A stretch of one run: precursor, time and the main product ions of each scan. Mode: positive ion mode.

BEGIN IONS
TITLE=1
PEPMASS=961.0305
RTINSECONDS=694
226.9501 29
229.1667 7
430.9213 16
480.5098 100
481.5165 42
482.5280 12
483.5229 8
522.6011 9
796.7840 10
957.5449 8
END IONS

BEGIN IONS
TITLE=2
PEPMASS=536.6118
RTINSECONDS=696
217.1278 8
256.2636 8
284.3312 8
378.9045 6
493.5491 8
494.5609 7
533.3269 6
533.4457 6
533.8641 7
536.6122 100
END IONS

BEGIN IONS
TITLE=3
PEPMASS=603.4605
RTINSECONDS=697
122.0965 17
123.0976 10
158.9641 18
244.2349 10
266.9559 11
293.2002 10
503.4847 21
503.5149 11
601.5154 15
603.4581 100
END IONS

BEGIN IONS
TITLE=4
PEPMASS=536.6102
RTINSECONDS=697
242.2391 6
242.2887 6
273.3177 6
284.2898 6
404.9182 7
469.3577 9
492.5519 9
520.5364 6
534.4547 7
536.6102 100
END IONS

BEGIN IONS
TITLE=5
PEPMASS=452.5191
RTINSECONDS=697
135.0042 10
226.9606 11
242.3073 11
259.1706 9
362.9261 11
394.3381 12
406.3738 9
427.7294 11
447.7980 11
452.5170 100
END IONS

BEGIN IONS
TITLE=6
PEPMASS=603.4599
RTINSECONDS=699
157.1007 7
226.9475 8
284.2962 10
294.2062 6
362.9201 7
370.2761 6
502.4968 6
599.4922 6
601.4443 6
603.4580 100
END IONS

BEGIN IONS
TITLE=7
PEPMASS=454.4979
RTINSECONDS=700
174.0687 8
184.8875 9
226.2546 12
254.2793 8
311.9257 9
413.2635 9
452.4754 16
452.5192 100
452.9167 11
454.4970 40
END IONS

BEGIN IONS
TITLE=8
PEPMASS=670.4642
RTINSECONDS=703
158.9649 14
226.9506 64
362.9244 21
430.9113 11
566.8866 12
603.4522 14
604.4583 13
667.4901 17
668.4877 15
670.4587 100
END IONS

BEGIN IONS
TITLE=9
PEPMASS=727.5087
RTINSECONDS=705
158.9614 15
226.9482 32
455.4617 10
506.3484 10
522.9167 15
621.8538 15
685.4377 100
686.4349 40
727.4985 36
727.5056 53
END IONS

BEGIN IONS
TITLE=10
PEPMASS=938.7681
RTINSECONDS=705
176.8736 14
216.9254 16
226.9490 100
362.9277 23
498.9036 15
566.8829 17
634.8746 15
702.8582 16
770.8525 22
935.5286 11
END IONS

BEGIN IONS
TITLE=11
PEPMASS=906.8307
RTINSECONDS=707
158.9640 16
226.9515 100
362.9212 38
430.9118 25
498.9010 16
566.8776 16
575.2647 16
634.8777 41
702.8614 16
770.8472 17
END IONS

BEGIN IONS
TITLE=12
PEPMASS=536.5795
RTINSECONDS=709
254.2793 6
266.2801 6
282.3114 6
284.2920 16
285.2973 10
371.1620 7
478.5417 6
492.5530 13
494.5275 9
536.5776 100
END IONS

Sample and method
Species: Cyanobacteria
Instrument: maXis
Preparation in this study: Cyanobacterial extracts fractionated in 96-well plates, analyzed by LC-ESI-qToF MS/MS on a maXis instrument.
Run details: method: LC-ESI-qToF MS/MS, maXis
Study: Cyanobacteria
